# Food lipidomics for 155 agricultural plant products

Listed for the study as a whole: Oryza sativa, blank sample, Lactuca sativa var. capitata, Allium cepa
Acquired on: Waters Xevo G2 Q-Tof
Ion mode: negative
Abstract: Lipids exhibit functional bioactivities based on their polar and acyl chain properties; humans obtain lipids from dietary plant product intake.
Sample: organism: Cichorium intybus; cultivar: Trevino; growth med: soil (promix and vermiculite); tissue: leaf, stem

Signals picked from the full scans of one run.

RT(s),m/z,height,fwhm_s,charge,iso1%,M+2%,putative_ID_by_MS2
303,988.638,9.4e2,4,-,-,-,
303,719.516,8.7e2,5,-,-,-,
303,954.531,2.7e3,6,1,68,21,
303,864.633,2.7e3,5,-,-,-,
303,770.572,3.1e3,5,1,45,12,
303,865.628,2.4e3,2,-,-,-,
304,953.530,3.6e3,6,-,-,-,
304,503.413,1.5e3,3,1,44,-,
305,972.528,8.9e2,9,-,-,-,
306,180.839,1.1e3,3,-,-,-,
306,969.525,4.0e3,9,1,94,58,
307,528.441,8.0e2,4,1,30,-,
307,178.842,2.1e3,16,-,-,-,
307,858.624,9.1e2,4,-,-,-,
307,180.842,8.8e2,5,-,-,-,
307,842.596,8.9e2,8,1,52,-,
308,858.636,9.7e2,3,-,-,-,
308,610.564,1.0e3,3,-,-,-,
308,693.447,8.0e2,8,-,-,-,
308,832.618,7.4e2,2,-,-,-,
309,883.538,1.3e3,2,1,81,-,
309,814.568,8.4e2,3,-,-,-,
309,609.558,2.8e3,3,-,-,-,
310,688.566,4.4e3,4,1,49,39,
310,715.585,4.2e3,4,1,43,-,
310,812.574,3.7e3,2,-,-,-,
310,698.592,5.3e3,3,1,40,-,
310,652.589,2.9e3,5,-,-,-,
310,176.843,1.5e3,12,-,-,-,
310,929.509,1.3e3,4,1,57,28,
310,180.839,9.9e2,5,-,-,-,
311,954.528,3.4e3,3,-,-,-,
311,1052.519,3.2e3,12,-,-,-,
311,395.389,1.5e3,3,-,-,-,
311,1545.121,1.2e3,6,1,95,-,
312,938.693,3.0e3,7,-,-,-,
312,1287.929,1.5e3,4,-,-,-,
312,981.534,9.2e2,9,1,77,-,
313,951.549,1.2e4,6,1,70,43,
313,927.506,1.9e3,11,1,68,-,
313,937.879,1.9e3,6,-,-,-,
313,1423.975,9.9e2,4,1,111,82,
313,1081.408,9.8e2,8,1,63,-,
313,531.448,7.8e2,6,-,-,-,
314,937.534,4.7e5,6,1,73,41,
314,937.777,4.1e3,10,-,-,-,
314,989.496,1.8e3,8,1,79,44,
314,939.786,8.1e2,8,-,-,-,
315,938.812,1.7e3,8,-,-,-,
315,939.374,8.9e2,9,-,-,-,
315,940.684,7.8e2,8,-,-,-,
316,955.531,2.6e3,12,1,49,18,
316,890.683,1.2e3,7,-,-,-,
317,888.679,5.8e3,6,-,-,-,
317,1051.513,3.3e3,6,-,-,-,
318,842.674,2.6e3,6,1,49,26,
318,1053.515,2.0e3,12,-,-,-,
318,975.564,1.6e3,7,-,-,-,
319,976.560,2.2e3,6,1,59,42,
319,905.671,1.3e3,7,1,45,18,
319,988.558,1.0e3,7,-,-,-,
319,987.569,8.7e2,9,-,-,-,
319,1002.648,8.1e2,6,-,-,-,
320,878.652,1.5e3,6,-,-,-,
321,880.643,9.9e2,4,-,-,-,
322,997.557,5.9e3,6,1,64,43,
322,654.607,1.2e3,4,1,20,-,
322,542.458,5.8e3,4,1,52,-,
322,690.581,1.2e3,5,1,37,47,
323,717.598,1.4e3,4,1,39,11,
323,873.693,1.3e3,5,-,-,-,
323,814.581,1.1e3,6,-,-,-,
323,100.932,8.1e2,5,-,-,-,
323,535.475,1.4e3,7,1,47,14,
323,889.672,9.1e2,3,-,-,-,
323,862.654,1.1e3,4,-,-,-,
324,700.600,1.3e3,3,1,46,-,
324,872.683,2.5e3,3,1,52,20,
325,693.455,9.7e2,7,-,-,-,
325,695.467,8.9e2,11,-,-,-,
325,826.584,2.3e3,2,1,74,20,
325,699.593,1.4e3,4,-,-,-,
325,796.584,1.4e3,5,1,66,33,
325,672.573,1.3e3,4,1,57,-,
325,683.602,1.9e3,2,-,-,-,
325,729.602,3.4e3,5,1,53,14,
325,842.596,1.3e3,6,-,-,-,
326,682.600,3.9e3,4,1,45,-,
326,826.590,2.8e3,5,1,60,37,
326,666.605,2.6e3,5,-,-,-,
326,764.576,1.4e3,5,-,-,-,
326,712.611,4.6e3,5,1,44,13,
326,702.584,4.2e3,4,1,46,-,
326,766.622,1.1e3,3,-,-,-,
327,811.625,1.6e3,5,1,70,31,
327,667.609,1.1e3,4,1,29,-,
327,974.723,7.6e2,3,1,54,-,
327,180.842,7.4e2,7,-,-,-,
327,158.976,8.0e2,10,-,-,-,
327,704.580,1.7e3,5,-,-,-,
327,795.595,9.3e2,5,-,-,-,
327,765.617,2.4e3,4,-,-,-,
327,766.631,1.1e3,2,-,-,-,
327,1000.737,7.7e2,3,-,-,-,
328,795.587,7.7e2,4,-,-,-,
328,560.483,1.5e3,5,-,-,-,
328,100.933,9.1e2,4,-,-,-,
329,867.641,1.2e3,4,-,-,-,
329,892.672,9.4e2,4,-,-,-,
329,559.476,6.4e3,4,1,34,10,
329,919.680,8.0e2,3,-,-,-,
330,902.699,1.5e3,5,1,66,-,
330,893.664,1.1e3,3,-,-,-,
331,879.636,1.2e3,7,1,73,-,
332,977.556,1.6e3,7,1,60,31,
332,989.518,1.6e3,5,-,-,-,
332,951.547,1.2e3,7,-,-,-,
333,937.536,4.8e4,6,1,75,44,
333,798.603,3.8e3,9,1,46,-,
333,1052.518,3.0e3,5,1,48,26,
333,954.528,2.7e3,6,1,58,32,
333,976.560,1.5e3,6,-,-,-,
333,975.567,1.3e3,5,-,-,-,
333,927.509,1.3e3,8,-,-,-,
333,989.500,1.2e3,9,1,67,-,
333,952.538,8.3e2,7,-,-,-,
334,1051.514,2.1e3,6,-,-,-,
334,929.505,9.0e2,7,1,50,36,
335,928.514,1.1e3,7,1,86,42,
335,872.683,8.0e2,4,-,-,-,
336,990.493,8.8e2,3,-,-,-,
337,684.616,1.1e3,2,-,-,-,
338,561.491,1.7e3,6,1,39,12,
338,1053.734,1.4e3,5,-,-,-,
338,871.619,1.2e3,6,-,-,-,
339,881.657,7.4e3,7,1,60,20,
340,726.628,2.1e4,6,1,46,12,C43H84NO7-
340,680.622,1.2e4,6,1,42,13,C42H83NO5 [M-H]-
340,716.600,7.0e3,6,1,47,39,C42H83NO5 [M+Cl]-
340,840.605,4.6e3,6,1,51,33,
340,696.618,2.1e3,6,1,53,-,
340,765.643,1.8e3,6,-,-,-,
340,764.654,1.7e3,6,-,-,-,
340,766.647,1.6e3,4,-,-,-,
342,743.617,6.1e3,8,1,40,14,
342,778.588,2.3e3,6,1,43,-,
344,559.476,1.2e4,6,1,36,-,C36H63O4-
345,916.713,4.2e3,6,1,67,27,
345,870.708,2.2e3,3,1,66,-,
345,797.610,1.9e3,10,1,60,-,
346,423.421,1.2e4,6,1,29,7,
346,824.619,2.9e3,6,1,42,-,
346,906.683,2.4e3,5,1,83,76,
346,968.672,1.1e3,7,1,72,-,
346,1073.743,1.1e3,8,1,84,-,
346,934.703,8.3e2,5,-,-,-,
347,869.646,2.4e3,3,-,-,-,
348,870.653,3.5e3,2,-,-,-,
348,812.621,2.7e3,6,1,56,-,
349,869.654,2.8e3,4,-,-,-,
349,871.638,2.2e3,6,-,-,-,
349,495.480,1.2e3,5,1,46,-,
349,881.654,4.2e3,5,1,54,24,
350,872.633,8.5e2,5,-,-,-,
351,669.446,7.4e2,7,-,-,-,
351,720.614,8.6e2,4,-,-,-,
351,895.669,2.2e3,6,-,-,-,
351,682.634,1.9e3,4,1,34,-,
351,780.607,1.2e3,7,1,47,-,
351,745.633,2.3e3,4,1,46,-,
351,800.622,1.0e3,4,1,51,-,
352,857.651,3.2e3,5,-,-,-,
352,843.624,1.0e3,3,-,-,-,
352,547.476,1.0e3,4,1,31,-,
352,698.634,9.0e2,2,1,53,-,
352,719.616,1.3e3,3,-,-,-,
352,728.641,4.2e3,5,1,52,-,
352,871.626,1.2e3,3,-,-,-,
352,1080.741,9.3e2,3,-,-,-,
352,858.658,1.9e3,6,1,43,-,
352,842.616,1.5e3,5,-,-,-,
352,100.934,1.1e3,12,-,-,-,
352,800.611,1.0e3,2,1,50,-,
352,683.644,9.4e2,4,-,-,-,
353,563.506,6.0e3,7,1,40,-,
353,718.615,2.6e3,5,-,-,-,
353,519.515,1.7e3,5,1,32,-,
355,710.631,1.1e4,5,1,46,14,C43H84NO6-
355,740.642,2.9e3,5,-,-,-,
355,664.625,1.5e3,7,-,-,-,
357,824.605,2.6e3,5,1,44,-,
357,855.619,1.3e3,4,-,-,-,
357,762.591,9.5e2,7,-,-,-,
357,158.976,9.3e2,16,-,-,-,
357,883.663,1.5e4,6,1,56,18,
357,727.618,5.6e3,6,-,-,-,
357,700.599,5.0e3,5,1,46,43,
357,730.613,4.7e3,5,1,57,49,
357,757.631,3.8e3,5,1,43,20,
357,178.843,3.0e3,7,-,-,-,
357,176.843,1.7e3,7,-,-,-,
357,573.487,1.6e3,5,-,-,-,
357,1027.742,1.2e3,8,-,-,-,
357,703.611,8.1e2,6,-,-,-,
358,873.635,3.1e3,5,1,58,41,
358,870.615,1.8e3,6,-,-,-,
359,180.838,1.1e3,10,-,-,-,
359,900.646,7.8e2,5,-,-,-,
360,587.503,1.0e4,5,1,44,11,
360,650.498,2.4e3,4,-,-,-,
360,747.482,1.7e3,3,1,45,-,
360,514.498,1.1e3,5,-,-,-,
360,845.648,2.2e3,4,1,61,-,
361,580.457,1.2e3,5,-,-,-,
361,765.607,7.8e2,5,-,-,-,
363,517.461,4.7e4,5,1,39,7,C34H61O3-
363,826.629,1.0e4,7,1,47,13,C47H90NO8P [M-H]-
363,857.647,3.6e3,7,1,52,-,
363,872.670,7.9e2,7,-,-,-,
364,869.555,1.2e4,6,1,57,27,
368,712.644,1.4e3,7,-,-,-,
368,871.652,2.6e3,7,1,53,-,
368,764.613,1.1e3,16,-,-,-,
369,1003.740,1.2e3,6,1,63,-,
369,850.634,9.2e2,3,1,50,-,
370,744.626,2.4e3,6,1,60,45,
370,868.629,1.4e3,6,-,-,-,
371,859.662,1.2e4,5,1,60,23,
371,754.654,4.2e3,6,1,59,21,
371,708.649,2.4e3,5,1,53,18,
371,771.642,2.1e3,5,1,57,12,
371,725.648,9.2e2,5,1,25,-,
372,724.635,1.2e3,6,-,-,-,
372,765.614,8.0e2,6,-,-,-,
372,587.504,1.9e4,6,1,35,9,C38H67O4-
374,1029.752,2.5e3,7,1,57,29,
374,944.738,1.3e3,3,1,77,-,
374,870.623,1.7e3,7,-,-,-,
375,934.712,9.7e2,5,-,-,-,
377,885.678,5.0e3,5,1,59,-,
377,840.648,1.7e3,7,1,52,-,
377,875.660,8.7e2,7,-,-,-,
378,870.545,8.7e2,5,-,-,-,
379,451.451,1.3e4,5,1,31,7,
379,531.477,1.2e4,5,1,39,9,C35H63O3-
380,871.633,1.3e3,5,-,-,-,
381,914.677,8.4e2,10,-,-,-,
382,828.643,9.5e2,7,1,77,-,
382,756.669,8.8e2,3,-,-,-,
383,180.840,8.8e2,9,-,-,-,
383,695.461,1.1e3,7,-,-,-,
383,100.931,7.7e2,2,-,-,-,
385,1005.758,7.8e3,6,1,67,31,
385,738.662,2.1e3,6,1,56,-,
388,693.449,8.2e2,20,1,50,-,
389,615.535,1.0e3,2,-,-,-,
389,671.463,1.3e3,29,-,-,-,
389,109.040,8.9e2,6,-,-,-,
390,1031.776,2.8e3,6,1,72,30,
390,885.677,8.0e2,2,-,-,-,
391,615.537,8.8e2,2,-,-,-,
391,178.841,2.8e3,8,-,-,-,
391,854.665,1.5e3,6,1,59,-,
391,881.684,1.1e3,2,-,-,-,
392,845.702,1.6e3,6,1,73,25,
392,693.447,8.2e2,8,-,-,-,
392,583.467,8.1e2,5,1,57,-,
393,608.489,7.4e3,6,1,44,9,
393,705.475,2.9e3,8,1,49,21,
393,581.472,1.6e3,7,-,-,-,
393,180.841,1.2e3,8,-,-,-,
393,176.843,1.2e3,9,-,-,-,
394,158.976,1.1e3,13,-,-,-,
395,545.494,1.8e5,5,1,40,9,C36H65O3-
395,1091.993,8.2e3,5,1,87,38,
395,643.467,1.3e3,7,1,49,-,
396,629.529,9.5e2,6,-,-,-,
398,887.700,1.6e3,4,1,45,-,
398,1443.921,9.0e2,12,1,115,-,
400,782.687,9.4e2,5,1,56,-,
402,1007.777,1.6e3,5,1,61,-,
402,913.722,7.9e2,4,1,49,30,
405,695.461,1.2e3,15,-,-,-,
405,176.842,9.2e2,4,-,-,-,
405,1443.938,1.1e3,9,-,-,-,
405,693.446,9.5e2,6,-,-,-,
406,671.466,1.5e3,12,-,-,-,
406,100.933,1.2e3,23,-,-,-,
406,870.624,7.8e2,6,-,-,-,
407,1443.912,1.2e3,4,-,-,-,
407,1033.792,1.7e3,5,-,-,-,
408,693.454,1.1e3,6,-,-,-,
408,1034.799,1.2e3,6,-,-,-,
409,559.511,8.2e3,5,1,34,7,
411,479.483,1.1e4,5,1,36,6,
413,1445.938,1.3e3,14,1,70,-,
414,862.617,4.4e3,4,1,65,23,
414,845.701,1.6e3,4,1,46,-,
414,693.445,1.1e3,4,1,44,-,
414,199.805,9.4e2,3,-,-,-,
414,695.463,1.4e3,10,-,-,-,
416,1444.939,8.0e2,2,-,-,-,
418,1446.948,9.9e2,10,-,-,-,
419,937.537,5.7e3,2,-,-,-,
419,951.511,4.3e3,1,-,-,-,
419,954.515,8.8e2,1,-,-,-,
419,671.460,1.5e3,3,-,-,-,
421,178.840,1.2e3,2,-,-,-,
422,669.451,8.0e2,12,-,-,-,
424,636.524,8.3e2,3,1,29,-,
424,573.526,1.4e4,6,1,48,11,C38H69O3-
427,915.729,7.6e2,3,-,-,-,
429,693.452,1.0e3,10,-,-,-,
430,1447.963,1.0e3,7,-,-,-,
431,158.978,9.3e2,3,-,-,-,
432,1447.953,8.2e2,2,-,-,-,
435,1447.960,9.4e2,9,-,-,-,
435,669.455,7.5e2,3,-,-,-,
436,180.841,8.2e2,9,-,-,-,
439,158.974,8.8e2,7,-,-,-,
439,693.452,1.2e3,12,-,-,-,
440,507.517,1.7e3,4,-,-,-,
441,695.466,1.8e3,33,-,-,-,
442,109.041,7.9e2,19,-,-,-,
442,695.473,1.4e3,3,-,-,-,
443,176.844,1.0e3,5,-,-,-,
443,100.933,1.1e3,4,-,-,-,
444,1449.952,7.7e2,2,-,-,-,
448,176.845,1.1e3,3,-,-,-,
450,627.573,1.1e3,3,1,28,-,
450,945.736,8.8e2,5,-,-,-,
450,955.762,2.6e3,11,1,63,-,
451,937.528,7.5e2,1,-,-,-,
452,943.750,8.2e2,2,-,-,-,
452,601.561,1.1e3,4,1,38,-,
454,158.974,7.6e2,3,-,-,-,
455,696.469,9.5e2,5,-,-,-,
455,697.480,7.4e2,7,1,39,-,
456,693.451,1.2e3,11,1,61,-,
456,672.469,7.6e2,9,1,56,-,
456,669.453,8.1e2,13,-,-,-,
458,695.467,1.8e3,6,-,-,-,
460,693.458,1.0e3,2,-,-,-,
460,697.474,7.9e2,2,-,-,-,
462,671.467,1.9e3,51,-,-,-,
463,669.444,8.7e2,2,-,-,-,
463,697.482,8.6e2,4,-,-,-,
464,158.975,9.0e2,4,-,-,-,
465,178.845,1.2e3,3,-,-,-,
466,693.450,8.4e2,4,-,-,-,
467,669.455,8.0e2,9,-,-,-,
468,562.561,8.1e2,5,-,-,-,
468,561.565,2.1e3,3,1,47,-,
470,748.619,6.9e3,7,1,59,-,
470,695.465,1.5e3,5,-,-,-,
473,655.604,1.7e3,7,-,-,-,
473,176.844,8.3e2,8,-,-,-,
473,176.847,9.0e2,2,-,-,-,
474,671.468,1.7e3,16,-,-,-,
474,100.934,1.1e3,2,-,-,-,
475,672.480,8.8e2,2,-,-,-,
478,971.793,1.1e3,5,1,72,48,
479,693.454,1.2e3,14,-,-,-,
480,669.453,7.6e2,6,-,-,-,
481,695.467,1.5e3,39,-,-,-,
482,672.473,8.0e2,13,-,-,-,
482,176.843,1.0e3,6,-,-,-,
483,158.975,8.1e2,6,-,-,-,
486,109.039,9.4e2,6,-,-,-,
490,178.842,1.9e3,34,-,-,-,
490,176.843,8.8e2,4,-,-,-,
493,671.467,1.8e3,15,-,-,-,
493,669.451,9.6e2,1,-,-,-,
494,672.470,8.5e2,7,-,-,-,
497,589.596,3.5e3,5,1,50,-,
497,176.843,8.8e2,7,-,-,-,
499,590.601,9.4e2,2,-,-,-,
499,683.636,1.4e3,5,1,53,-,
500,671.470,1.7e3,10,-,-,-,
500,176.847,7.7e2,3,-,-,-,
502,693.453,1.1e3,31,-,-,-,
503,671.460,1.2e3,3,1,48,-,
505,697.478,7.5e2,5,-,-,-,
505,100.933,1.0e3,8,-,-,-,
506,672.472,8.2e2,4,-,-,-,
508,109.040,7.7e2,4,-,-,-,
509,180.840,9.4e2,5,-,-,-,
514,693.447,1.0e3,2,1,43,-,
515,158.975,8.9e2,7,-,-,-,
516,693.455,1.0e3,6,-,-,-,
517,669.449,8.4e2,4,-,-,-,
517,671.469,1.8e3,27,-,-,-,
522,617.628,1.4e3,3,1,51,-,
522,693.455,1.2e3,19,-,-,-,
524,158.975,8.1e2,5,-,-,-,
526,672.473,7.4e2,11,-,-,-,
526,618.635,9.9e2,1,-,-,-,
526,109.041,8.3e2,6,-,-,-,
526,695.469,1.6e3,31,1,48,-,
527,617.625,1.8e3,6,1,64,-,
